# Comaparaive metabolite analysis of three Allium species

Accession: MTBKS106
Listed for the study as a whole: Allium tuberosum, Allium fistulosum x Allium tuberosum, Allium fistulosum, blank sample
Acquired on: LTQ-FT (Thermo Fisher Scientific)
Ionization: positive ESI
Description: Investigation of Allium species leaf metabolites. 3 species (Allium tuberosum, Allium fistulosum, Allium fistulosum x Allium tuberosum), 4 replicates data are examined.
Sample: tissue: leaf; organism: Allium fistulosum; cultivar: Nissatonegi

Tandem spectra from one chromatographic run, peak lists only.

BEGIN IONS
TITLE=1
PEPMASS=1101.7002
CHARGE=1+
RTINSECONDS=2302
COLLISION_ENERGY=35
339.172 4
357.199 5
485.308 19
486.347 25
487.367 6
504.227 5
598.587 4
607.257 9
608.284 9
647.338 29
648.355 27
665.280 100
666.375 89
891.641 5
892.497 12
893.481 9
971.504 6
989.413 6
1043.411 6
1044.381 27
1083.722 17
1084.676 41
END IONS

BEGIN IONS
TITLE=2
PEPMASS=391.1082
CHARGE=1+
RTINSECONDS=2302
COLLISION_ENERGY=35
242.801 15
283.191 14
294.279 14
298.881 16
300.863 47
308.857 30
331.704 12
335.304 22
341.117 25
347.175 11
349.010 14
353.345 23
360.910 15
368.935 17
370.664 13
372.283 100
373.371 54
374.945 25
375.906 41
377.033 26
378.967 15
381.888 26
END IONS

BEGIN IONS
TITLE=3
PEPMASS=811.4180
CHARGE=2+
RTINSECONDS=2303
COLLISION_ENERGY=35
666.080 21
679.768 37
680.536 44
681.541 4
722.661 22
728.114 5
736.297 85
737.031 100
737.913 6
788.128 26
788.913 7
793.159 9
793.926 5
801.645 10
994.382 6
1065.476 11
1066.468 6
1164.566 31
1165.559 16
1166.519 6
1221.493 8
1222.572 7
END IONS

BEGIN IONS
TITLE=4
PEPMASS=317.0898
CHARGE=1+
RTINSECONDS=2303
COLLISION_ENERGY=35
119.158 8
131.175 14
147.096 8
163.143 7
219.101 9
226.993 23
238.152 7
242.114 7
255.176 17
260.878 69
262.126 16
272.999 25
274.033 14
279.017 17
281.329 7
288.891 17
292.019 11
294.075 12
298.267 100
299.175 22
308.030 8
309.200 12
END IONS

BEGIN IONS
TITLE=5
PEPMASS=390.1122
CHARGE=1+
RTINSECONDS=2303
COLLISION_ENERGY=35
164.164 10
165.144 21
279.069 10
283.127 10
294.041 9
297.975 14
308.076 100
321.940 16
334.932 29
344.313 10
347.247 18
349.049 27
353.300 11
358.192 9
361.030 8
362.318 10
371.187 24
372.381 91
374.985 12
376.024 15
381.227 10
382.335 23
END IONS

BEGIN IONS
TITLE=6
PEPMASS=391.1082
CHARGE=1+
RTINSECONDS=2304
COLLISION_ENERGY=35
133.172 17
164.929 15
251.844 12
275.185 15
296.685 17
298.870 20
305.091 16
309.180 29
317.213 49
329.363 24
331.850 15
341.342 30
346.279 43
354.857 21
362.960 29
363.800 23
372.392 100
373.408 43
375.208 23
376.032 58
382.184 13
382.929 12
END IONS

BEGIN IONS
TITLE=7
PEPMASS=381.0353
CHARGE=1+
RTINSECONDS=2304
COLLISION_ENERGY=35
312.039 42
312.950 100
326.196 1
335.101 1
340.131 2
353.077 1
362.363 2
363.209 2
365.063 2
END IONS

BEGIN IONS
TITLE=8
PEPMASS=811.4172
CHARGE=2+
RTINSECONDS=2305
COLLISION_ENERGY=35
308.240 5
666.006 21
680.070 76
681.006 18
722.675 22
723.617 6
728.286 6
736.314 88
737.060 100
788.082 29
788.952 7
793.249 11
794.108 5
801.656 8
994.548 7
1065.504 12
1066.528 7
1164.572 28
1165.564 17
1166.526 6
1221.614 11
1222.633 7
END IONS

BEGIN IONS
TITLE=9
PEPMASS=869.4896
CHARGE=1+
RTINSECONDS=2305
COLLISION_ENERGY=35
253.034 62
255.210 36
271.339 55
273.201 49
561.080 100
578.250 92
606.907 51
616.061 42
633.167 50
647.202 43
719.001 25
723.189 53
787.556 31
789.853 60
790.625 63
795.857 55
810.397 27
822.994 47
826.219 35
834.803 26
837.369 59
850.710 60
END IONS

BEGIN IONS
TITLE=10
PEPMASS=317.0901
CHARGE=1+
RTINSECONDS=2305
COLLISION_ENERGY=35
131.061 21
132.930 22
173.059 10
191.234 10
226.936 26
236.864 11
251.091 23
253.027 34
261.060 84
266.292 11
268.179 13
271.090 16
273.039 46
276.281 11
279.161 15
279.989 30
284.276 28
289.329 24
295.234 12
298.350 100
299.236 55
303.117 31
END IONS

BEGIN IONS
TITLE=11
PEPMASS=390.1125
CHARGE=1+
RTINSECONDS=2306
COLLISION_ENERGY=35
141.171 13
164.193 40
165.003 23
178.147 15
308.015 100
334.406 12
344.039 32
346.259 26
348.363 16
349.264 18
355.230 12
358.383 25
361.126 19
370.689 22
371.431 49
372.379 88
373.968 19
374.956 27
376.283 24
380.707 30
381.746 22
383.035 17
END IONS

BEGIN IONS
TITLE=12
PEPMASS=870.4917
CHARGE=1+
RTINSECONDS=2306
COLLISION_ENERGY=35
346.239 13
510.492 25
512.080 12
526.809 13
544.120 17
577.277 32
578.251 21
587.726 16
619.526 18
632.356 15
651.268 22
735.074 26
758.389 13
807.568 12
823.966 100
824.683 22
836.286 14
838.582 45
844.332 21
847.770 13
851.990 44
860.895 16
END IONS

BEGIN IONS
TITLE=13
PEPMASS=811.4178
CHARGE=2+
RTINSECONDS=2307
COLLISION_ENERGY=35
666.101 12
667.024 3
680.090 52
681.012 10
722.627 11
723.497 4
727.965 4
736.592 100
737.512 17
788.097 16
789.048 5
793.025 4
793.687 6
801.843 8
994.463 5
1065.492 8
1066.528 4
1164.563 17
1165.565 11
1166.639 3
1221.541 5
1222.631 4
END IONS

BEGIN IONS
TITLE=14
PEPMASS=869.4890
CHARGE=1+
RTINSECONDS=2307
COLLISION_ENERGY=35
252.959 19
271.237 100
283.149 24
293.122 43
379.030 15
397.391 41
399.139 20
415.393 51
453.201 16
577.663 18
609.394 21
625.430 25
670.176 18
688.941 16
697.054 47
698.801 22
725.498 23
735.052 18
795.980 44
833.096 18
842.397 48
851.161 60
END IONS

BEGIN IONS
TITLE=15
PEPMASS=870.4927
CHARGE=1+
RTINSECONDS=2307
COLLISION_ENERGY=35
271.084 100
272.251 66
293.079 34
412.723 33
416.364 37
455.141 46
561.491 27
577.263 30
579.960 63
613.338 28
680.154 57
697.491 39
703.159 39
723.519 48
726.461 32
731.226 44
796.201 40
834.299 88
838.263 43
846.743 28
851.866 49
852.753 85
END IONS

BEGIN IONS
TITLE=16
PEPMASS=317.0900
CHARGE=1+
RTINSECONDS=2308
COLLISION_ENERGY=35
113.049 26
173.113 53
184.975 21
226.922 94
238.139 13
252.961 31
254.275 14
261.086 69
262.096 45
273.140 14
274.026 68
279.135 18
280.144 65
284.287 14
289.339 52
290.287 33
291.041 29
295.290 13
298.292 100
299.223 68
302.346 13
308.180 32
END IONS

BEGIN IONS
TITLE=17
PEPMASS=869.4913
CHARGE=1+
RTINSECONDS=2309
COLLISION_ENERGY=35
257.117 31
271.274 100
369.010 23
379.413 18
396.444 16
397.223 42
415.136 44
556.678 16
561.225 31
573.288 13
577.305 34
723.244 30
725.429 34
780.262 13
821.396 20
823.634 22
833.118 13
837.236 20
842.349 33
850.757 78
851.593 35
852.325 18
END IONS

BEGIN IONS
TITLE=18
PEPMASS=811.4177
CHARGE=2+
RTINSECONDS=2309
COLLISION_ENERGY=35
666.068 22
679.813 44
680.427 43
681.047 15
722.654 18
728.066 7
736.298 100
737.010 98
737.937 6
788.112 29
788.999 8
792.813 6
793.594 13
801.707 13
994.459 6
1065.435 13
1066.458 5
1164.486 23
1165.539 17
1166.608 6
1221.556 9
1222.527 7
END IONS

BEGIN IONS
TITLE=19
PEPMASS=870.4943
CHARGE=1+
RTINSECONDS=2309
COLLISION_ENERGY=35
253.311 50
254.119 41
271.253 80
272.113 36
292.829 33
415.087 61
415.861 35
505.110 44
574.946 35
580.681 31
639.672 34
652.340 33
678.777 30
722.499 66
724.344 48
725.311 30
736.557 84
773.174 31
852.039 63
854.200 35
854.997 100
858.804 33
END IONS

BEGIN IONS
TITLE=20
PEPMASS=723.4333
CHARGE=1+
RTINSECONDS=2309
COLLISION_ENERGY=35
251.242 9
253.271 100
255.297 10
269.294 6
271.184 65
283.238 4
295.346 3
313.340 4
379.457 9
381.185 6
395.344 3
396.389 5
397.358 19
399.266 10
415.140 36
417.228 9
433.224 11
561.442 4
577.132 27
579.266 80
704.313 8
705.515 6
END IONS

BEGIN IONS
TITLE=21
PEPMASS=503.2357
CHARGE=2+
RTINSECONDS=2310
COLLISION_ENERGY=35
179.098 4
248.315 4
281.184 21
291.375 4
359.590 4
368.271 4
374.877 6
388.693 4
412.801 6
454.161 3
457.078 6
459.298 4
471.143 8
471.949 9
475.343 4
484.824 15
485.481 10
486.936 100
488.019 15
488.886 4
527.713 3
544.468 3
END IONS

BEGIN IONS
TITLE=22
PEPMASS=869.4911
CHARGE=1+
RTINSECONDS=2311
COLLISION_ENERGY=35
253.313 26
257.155 19
271.162 100
290.814 11
293.191 21
397.323 33
399.464 17
415.377 78
425.060 12
499.390 27
561.501 15
603.105 13
647.880 28
686.801 21
707.561 18
723.495 35
725.274 54
780.401 11
781.322 27
795.496 13
823.109 22
851.683 41
END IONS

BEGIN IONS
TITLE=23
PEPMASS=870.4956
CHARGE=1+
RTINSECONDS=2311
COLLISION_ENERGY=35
253.183 100
255.295 26
270.706 27
275.100 23
292.909 83
368.797 24
416.200 55
562.411 22
578.134 29
579.916 33
601.323 27
671.523 24
717.532 25
722.633 29
724.465 78
725.363 56
726.198 51
738.653 28
752.948 22
792.394 45
826.249 24
851.852 78
END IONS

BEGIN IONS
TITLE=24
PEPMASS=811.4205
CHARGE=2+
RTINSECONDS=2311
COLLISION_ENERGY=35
308.345 4
666.143 13
667.005 4
680.099 49
681.037 8
722.686 13
727.763 5
736.603 100
737.514 21
787.847 11
788.449 9
789.165 4
793.253 6
794.087 3
801.665 6
1065.443 7
1066.532 4
1164.544 16
1165.531 9
1166.551 3
1221.528 7
1222.665 4
END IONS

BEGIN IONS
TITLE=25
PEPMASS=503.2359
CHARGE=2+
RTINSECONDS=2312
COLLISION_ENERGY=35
281.145 28
340.998 4
358.098 3
364.848 5
374.900 4
413.107 6
444.028 11
456.358 6
456.972 11
457.897 3
459.219 7
461.135 7
471.111 10
472.144 7
474.327 4
484.139 6
485.069 28
485.753 9
486.988 100
488.051 17
488.818 10
512.826 4
END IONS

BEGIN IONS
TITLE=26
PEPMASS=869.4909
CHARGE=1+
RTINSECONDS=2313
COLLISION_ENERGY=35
293.279 27
308.839 16
379.347 12
397.293 37
415.340 100
457.951 21
556.186 16
575.541 13
577.257 28
616.995 15
670.587 15
687.199 18
705.208 14
723.308 60
725.155 62
805.606 17
810.903 16
815.258 14
825.361 33
833.022 15
850.510 46
851.351 47
END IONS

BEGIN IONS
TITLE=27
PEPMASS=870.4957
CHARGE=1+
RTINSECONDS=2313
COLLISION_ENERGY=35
253.012 35
253.809 28
271.236 74
272.309 79
379.125 31
379.844 26
415.299 92
561.375 34
577.150 31
578.519 31
633.059 23
647.043 24
647.924 31
724.144 64
726.287 47
773.427 21
792.340 21
798.136 24
815.928 21
824.133 41
851.260 22
852.453 100
END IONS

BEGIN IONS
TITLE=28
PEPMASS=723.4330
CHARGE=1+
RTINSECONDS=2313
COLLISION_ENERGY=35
211.187 3
251.257 7
253.299 100
255.322 14
269.276 3
271.205 61
309.051 2
363.283 4
379.399 7
381.242 3
395.381 2
396.323 5
397.341 17
399.245 13
415.362 27
417.296 8
433.252 15
576.626 6
577.446 20
579.239 73
704.463 8
705.399 7
END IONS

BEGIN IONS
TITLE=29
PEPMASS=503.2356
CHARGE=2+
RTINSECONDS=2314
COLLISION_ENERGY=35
233.118 5
264.998 4
281.033 17
363.500 4
369.067 5
372.649 3
375.109 6
410.919 4
413.027 5
415.172 4
421.586 3
443.642 4
464.545 2
470.910 7
475.188 4
484.751 3
485.421 8
487.150 100
488.206 12
492.233 5
719.581 4
764.131 2
END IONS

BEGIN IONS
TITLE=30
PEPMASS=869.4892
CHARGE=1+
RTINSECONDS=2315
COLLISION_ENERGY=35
253.211 20
271.184 100
274.838 11
292.944 11
415.287 80
417.005 14
577.475 21
649.416 9
711.556 16
723.248 27
725.398 44
730.706 13
752.058 22
758.876 13
765.541 14
775.773 9
810.276 9
833.149 15
851.414 23
852.914 10
855.725 18
860.466 14
END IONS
